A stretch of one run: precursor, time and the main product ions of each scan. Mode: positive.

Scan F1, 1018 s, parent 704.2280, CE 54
104.1048 53
124.9978 13
166.0587 3
184.0696 100
185.0720 5
272.9569 8
273.9651 11
313.2655 4

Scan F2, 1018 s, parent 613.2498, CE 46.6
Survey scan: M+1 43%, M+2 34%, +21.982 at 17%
104.1047 100
124.9961 8
150.0634 10
166.0602 34
184.0700 28
193.9979 9
208.0690 8
213.8855 12
221.9337 8
226.0785 11
234.9450 7
271.9632 9
272.9579 40
273.9650 80
274.9658 12
275.9609 20
315.9756 18
366.1478 8

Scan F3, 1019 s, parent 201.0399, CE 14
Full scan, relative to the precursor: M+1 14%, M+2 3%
100.9296 6
102.0783 5
102.9081 6
102.9247 5
108.0417 19
109.0926 6
114.9821 73
115.0164 5
115.9795 27
117.0656 11
126.9642 8
128.0620 13
142.9981 100
143.9936 14
147.0773 7
157.0050 8
158.9688 9
160.0839 7

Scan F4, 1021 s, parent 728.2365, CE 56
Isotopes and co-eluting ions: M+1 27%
104.1052 100
109.0993 5
124.9960 6
147.1117 4
166.0602 7
184.0697 86
272.9572 13
273.9636 28

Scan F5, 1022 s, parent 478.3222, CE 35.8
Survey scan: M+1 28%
102.0867 50
109.0962 38
124.1163 38
124.9964 76
129.0511 30
136.9968 25
143.1131 33
145.0444 25
145.0949 66
163.0134 74
167.0663 25
174.9860 21
181.0216 45
183.1118 42
202.1056 84
290.8657 44
419.2450 100
478.3233 42

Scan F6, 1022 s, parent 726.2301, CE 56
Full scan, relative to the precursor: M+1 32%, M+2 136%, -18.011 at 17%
102.0908 6
104.1050 90
123.1131 10
138.8997 6
147.9825 6
166.0595 6
184.0700 100
271.9681 19
272.9549 21
273.9643 27
288.8233 7
308.9328 12
337.2653 7
346.1422 6
350.8759 6
400.1208 6
444.2518 7
502.3192 17

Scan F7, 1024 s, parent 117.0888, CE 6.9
116.0685 100

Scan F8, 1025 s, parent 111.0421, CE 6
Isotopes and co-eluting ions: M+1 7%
110.0589 4
111.0180 2
111.0413 100
111.0781 10

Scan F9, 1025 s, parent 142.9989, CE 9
100.9556 53
102.0619 50
103.0529 97
111.0403 100
128.9345 32
142.9965 40

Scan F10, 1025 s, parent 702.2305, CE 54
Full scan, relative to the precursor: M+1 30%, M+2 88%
104.1051 65
111.1152 3
124.9968 22
181.0216 3
184.0710 100
256.9000 6
270.9603 3
272.9582 17
273.9620 26
308.9285 12
313.2706 11
328.9767 7
419.2461 10
462.2892 5

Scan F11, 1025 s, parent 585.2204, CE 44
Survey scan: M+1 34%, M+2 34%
102.0813 11
104.1059 100
124.9982 36
166.0589 27
184.0703 30
208.0667 9
208.9266 11
213.8855 29
214.8934 20
227.9100 17
256.9056 13
265.7972 9
271.9695 17
272.9550 53
273.9640 76
315.9694 13
341.1356 13
341.2359 11

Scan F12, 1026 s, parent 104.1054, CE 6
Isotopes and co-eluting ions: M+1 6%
104.0462 8
104.1055 100
104.1412 1

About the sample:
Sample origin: Homo sapiens
MS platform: Agilent 6550 QTOF
Material: follicular fluid
Method: RPLC positive mode
Clinical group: unexplained infertility
Sample: fertility status: UI; sample source: Follicular fluid
Study: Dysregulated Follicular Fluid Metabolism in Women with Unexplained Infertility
